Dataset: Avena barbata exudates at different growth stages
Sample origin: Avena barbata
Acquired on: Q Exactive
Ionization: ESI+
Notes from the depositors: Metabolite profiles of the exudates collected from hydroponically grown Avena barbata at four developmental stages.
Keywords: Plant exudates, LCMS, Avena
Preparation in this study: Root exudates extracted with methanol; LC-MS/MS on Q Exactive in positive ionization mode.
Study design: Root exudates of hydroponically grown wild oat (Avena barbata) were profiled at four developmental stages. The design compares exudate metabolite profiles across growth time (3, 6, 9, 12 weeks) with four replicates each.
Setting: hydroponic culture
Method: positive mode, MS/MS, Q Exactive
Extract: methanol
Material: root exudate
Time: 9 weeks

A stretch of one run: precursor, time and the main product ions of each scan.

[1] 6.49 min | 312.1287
strong (>30%): 136.0762 180.0872 312.1297
medium (5-30%): 91.0551 120.0662 134.0605 149.0238 162.0767 204.0876 212.0385 222.0981 276.1089 294.1193
weak (<5%): 102.0558 150.0591 152.0709 166.0534 181.0906 210.0229 213.1237 258.0979 296.0952

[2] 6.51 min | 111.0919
strong (>30%): 111.0924
medium (5-30%): 70.0410 70.0662
weak (<5%): 95.0247

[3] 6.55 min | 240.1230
strong (>30%): 60.0455
medium (5-30%): 90.0558 121.0654 240.1236
weak (<5%): 56.0506 161.0602 204.1022 222.1136

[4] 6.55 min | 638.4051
strong (>30%): 134.0605 152.0710 638.4066
weak (<5%): 135.0639 153.0745 205.1594 223.1697 451.3201 469.3324

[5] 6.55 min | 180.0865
strong (>30%): 102.0557 120.0661 180.0873
medium (5-30%): 60.0455 84.0454 88.0402 103.0397 148.0607 162.0766
weak (<5%): 55.0189 85.0294 119.0500 121.0698 126.0556 147.0445 148.0393

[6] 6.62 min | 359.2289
strong (>30%): 86.0973 147.0769
medium (5-30%): 72.0818 130.0505 132.1025 175.1085 185.1654 189.1239 191.1071 213.1603 228.1352 246.1456 260.1614 341.2196 359.2306
weak (<5%): 118.0869 143.1185 171.1137 185.1300 200.1402 227.1758 342.2004

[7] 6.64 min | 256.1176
strong (>30%): 60.0455 256.1187
medium (5-30%): 90.0558
weak (<5%): 137.0602 177.0552 238.1080

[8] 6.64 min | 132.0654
strong (>30%): 60.0455 132.0661
medium (5-30%): 72.0454 73.0294 86.0610 86.0973 114.0556
weak (<5%): 57.0345 58.0662 68.0505 84.0453 85.0293 96.0450 114.0921

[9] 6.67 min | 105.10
strong (>30%): 60.0819
medium (5-30%): 58.0662 61.0852
weak (<5%): 103.1167

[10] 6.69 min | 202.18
strong (>30%): 86.0973 202.1808
medium (5-30%): 102.0921
weak (<5%): 62.0611

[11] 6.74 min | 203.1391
strong (>30%): 86.0974
medium (5-30%): 102.0921 203.1399
weak (<5%): 62.0612 87.1006

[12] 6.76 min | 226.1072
strong (>30%): 60.0455 226.1084
medium (5-30%): 90.0560 107.0499
weak (<5%): 114.9619 147.0443 190.0861

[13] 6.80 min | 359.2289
strong (>30%): 86.0974 132.1024 147.0770 228.1347 341.2193 359.2318
medium (5-30%): 72.0818 130.0503 182.1296 183.1138 185.1654 191.1072 200.1394 210.1246 213.1604 246.1466 260.1617 342.2014
weak (<5%): 101.0718 185.1271 189.1240 211.1074

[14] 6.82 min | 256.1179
strong (>30%): 60.0455 256.1187
medium (5-30%): 90.0558
weak (<5%): 137.0602 177.0553 238.1084

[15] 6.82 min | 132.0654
strong (>30%): 60.0455 132.0660
medium (5-30%): 72.0454 73.0295 86.0609 86.0973 96.0453 114.0558 114.0921
weak (<5%): 68.0505 69.0346 85.0292 88.0225

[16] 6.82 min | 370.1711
strong (>30%): 159.1021 177.1127
medium (5-30%): 57.0710 85.0657 141.0186 178.1162 335.1339
weak (<5%): 160.1056

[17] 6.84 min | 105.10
strong (>30%): 60.0819
medium (5-30%): 58.0662 61.0852

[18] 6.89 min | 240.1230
strong (>30%): 60.0455
medium (5-30%): 90.0558 121.0653 161.0603 240.1238
weak (<5%): 204.1030 222.1130

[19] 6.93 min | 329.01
strong (>30%): 98.9850 174.9928
medium (5-30%): 176.9896 217.1192 226.0424 251.0004 252.9977
weak (<5%): 329.0074

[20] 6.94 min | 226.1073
strong (>30%): 60.0455 226.1086
medium (5-30%): 90.0559 107.0501
weak (<5%): 69.0709 72.0455 114.9622 147.0451 190.0873

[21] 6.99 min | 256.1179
strong (>30%): 60.0455 256.1187
medium (5-30%): 90.0558
weak (<5%): 137.0604 177.0550 220.0972 238.1080

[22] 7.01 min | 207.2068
strong (>30%): 104.1078
medium (5-30%): 165.9658 183.9767
weak (<5%): 105.1111 116.0533 121.9761 142.0356 143.0368 166.9669

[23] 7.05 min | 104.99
strong (>30%): 60.0819
medium (5-30%): 58.0662 61.0853

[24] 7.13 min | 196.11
strong (>30%): 131.9619 138.0555 149.9725 154.9779 172.9886
weak (<5%): 89.0605 113.9512 139.0592 155.9816 173.9921

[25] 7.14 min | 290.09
strong (>30%): 174.0394 290.0872
medium (5-30%): 173.1293 187.1447 201.1240
weak (<5%): 104.9929 175.0435 215.1405

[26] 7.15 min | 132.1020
strong (>30%): 86.0974
medium (5-30%): 60.0455 72.0818 87.0451 114.0921 132.1025
weak (<5%): 72.0455 73.0294 87.1006 96.0453

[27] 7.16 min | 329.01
strong (>30%): 98.9851 174.9930
medium (5-30%): 104.9931 176.9899 251.0014 252.9980

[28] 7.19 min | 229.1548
strong (>30%): 229.1556
medium (5-30%): 70.0662 86.0974 116.0714
weak (<5%): 55.0553 83.0866 101.0604 111.0446 129.0552 142.0867 147.0659

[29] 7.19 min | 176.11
strong (>30%): 129.1053
medium (5-30%): 118.0870 132.0217 149.0240
weak (<5%): 128.1013 140.0801 158.0910

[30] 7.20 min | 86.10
strong (>30%): 53.0034 86.0974
medium (5-30%): 68.0506 69.0710

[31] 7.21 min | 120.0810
strong (>30%): 120.0816
medium (5-30%): 93.0708 103.0551
weak (<5%): 91.0552 102.0922

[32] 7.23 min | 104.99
strong (>30%): 60.0819
medium (5-30%): 58.0662 61.0854

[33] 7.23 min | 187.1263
strong (>30%): 88.0225 104.9931 187.1270
medium (5-30%): 83.0865 170.0817
weak (<5%): 105.0487 142.0691

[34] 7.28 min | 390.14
strong (>30%): 105.0343 179.0710 197.0816
medium (5-30%): 71.0866 141.0188 149.0240 167.0346 198.0849
weak (<5%): 57.0711 180.0743 355.1040

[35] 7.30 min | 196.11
strong (>30%): 105.0343 138.0555 154.9779 172.9886
medium (5-30%): 131.9619 149.9725 179.0707
weak (<5%): 89.0606 113.9521 123.0446 139.0589 155.9817 173.9917

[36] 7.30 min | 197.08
strong (>30%): 105.0343 138.0555
medium (5-30%): 131.9619 139.0590 149.9725 154.9780 172.9887 179.0708
weak (<5%): 106.0376 123.0448 155.9816 173.9921

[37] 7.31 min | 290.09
strong (>30%): 174.0394 290.0872
medium (5-30%): 173.1292 201.1242
weak (<5%): 175.0436

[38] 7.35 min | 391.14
strong (>30%): 105.0343 149.0240 179.0710 197.0816
medium (5-30%): 57.0710 71.0866 106.0376 141.0188 167.0345 180.0744 198.0851
weak (<5%): 159.0296 199.0862 279.1608 355.1041

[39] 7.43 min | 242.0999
strong (>30%): 242.1007
medium (5-30%): 112.0377
weak (<5%): 153.0528 224.0900

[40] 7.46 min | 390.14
strong (>30%): 105.0343 149.0240 179.0709 197.0816
medium (5-30%): 71.0866 141.0188 167.0346 198.0852
weak (<5%): 57.0710 180.0748 355.1036

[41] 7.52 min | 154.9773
strong (>30%): 131.9620 149.9726
medium (5-30%): 69.9620 95.0613 154.9782
weak (<5%): 71.9413

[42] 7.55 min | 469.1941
strong (>30%): 112.0514 226.1083
medium (5-30%): 60.0455 227.1116 244.0941
weak (<5%): 266.0757

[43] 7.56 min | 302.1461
strong (>30%): 59.0615 112.0513
medium (5-30%): 60.0567 244.0942
weak (<5%): 116.0713 152.0577 212.0540

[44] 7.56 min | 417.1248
strong (>30%): 174.0394 266.0758
medium (5-30%): 134.0332
weak (<5%): 175.0433 267.0788

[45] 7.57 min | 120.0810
strong (>30%): 120.0815
medium (5-30%): 93.0708 103.0551
weak (<5%): 56.0506 74.0611 91.0551 102.0560 102.0921 104.0590

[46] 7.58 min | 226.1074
strong (>30%): 60.0455 226.1082
medium (5-30%): 90.0558
weak (<5%): 56.0506 107.0500 147.0447 190.0868 208.0979

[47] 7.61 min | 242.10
strong (>30%): 242.1006
medium (5-30%): 112.0513 153.0524
weak (<5%): 112.0383 130.9391 187.0016 224.0899

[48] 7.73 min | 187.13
strong (>30%): 88.0225 187.1269
medium (5-30%): 83.0864 104.9932 142.0690

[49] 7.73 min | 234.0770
strong (>30%): 144.9936 234.0777
medium (5-30%): 86.0973 112.0741 217.1080
weak (<5%): 173.0817

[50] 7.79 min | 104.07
strong (>30%): 58.0662 60.0819
medium (5-30%): 104.0715

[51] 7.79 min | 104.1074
strong (>30%): 58.0662 104.1078
medium (5-30%): 60.0819
weak (<5%): 59.0697

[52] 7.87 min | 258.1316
strong (>30%): 171.0635 258.1321
medium (5-30%): 58.0663 155.0685
weak (<5%): 123.1177 172.0668 176.0665 217.0156

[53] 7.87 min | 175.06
strong (>30%): 129.1053
medium (5-30%): 118.0869 128.1011 175.0585
weak (<5%): 88.0224 130.0328 130.0406 132.0366 140.0806 157.0171

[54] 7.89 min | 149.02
strong (>30%): 62.9829
medium (5-30%): 60.0456 101.0718 121.0292
weak (<5%): 65.0397 87.0451 102.0561 102.0923 105.0378 120.0659 130.0872

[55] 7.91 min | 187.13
strong (>30%): 88.0225 187.1269
medium (5-30%): 83.0865 104.9931
weak (<5%): 105.0490 119.0193 142.0695

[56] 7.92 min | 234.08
strong (>30%): 144.9936 234.0779
medium (5-30%): 112.0740 217.1084
weak (<5%): 86.0972 88.0225 101.0606 173.0817 216.1410

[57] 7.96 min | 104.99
strong (>30%): 58.0663 60.0819
medium (5-30%): 59.0696
weak (<5%): 61.0853

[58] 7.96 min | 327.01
strong (>30%): 98.9851 174.9929
medium (5-30%): 85.0295 145.0500 194.1046 213.1243 251.0011
weak (<5%): 70.0663 183.1499 211.1451

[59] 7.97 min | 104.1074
strong (>30%): 58.0662 104.1078
medium (5-30%): 60.0819
weak (<5%): 59.0696

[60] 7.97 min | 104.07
strong (>30%): 58.0663 60.0819
medium (5-30%): 104.0715

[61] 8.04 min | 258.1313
strong (>30%): 171.0634 258.1321
medium (5-30%): 155.0684
weak (<5%): 51.9810 172.0667

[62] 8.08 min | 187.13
strong (>30%): 88.0225 187.1270
medium (5-30%): 83.0866 104.9931
weak (<5%): 105.0490 123.0029 142.0692

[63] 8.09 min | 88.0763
strong (>30%): 88.0767
medium (5-30%): 70.0662 72.0454 72.0819
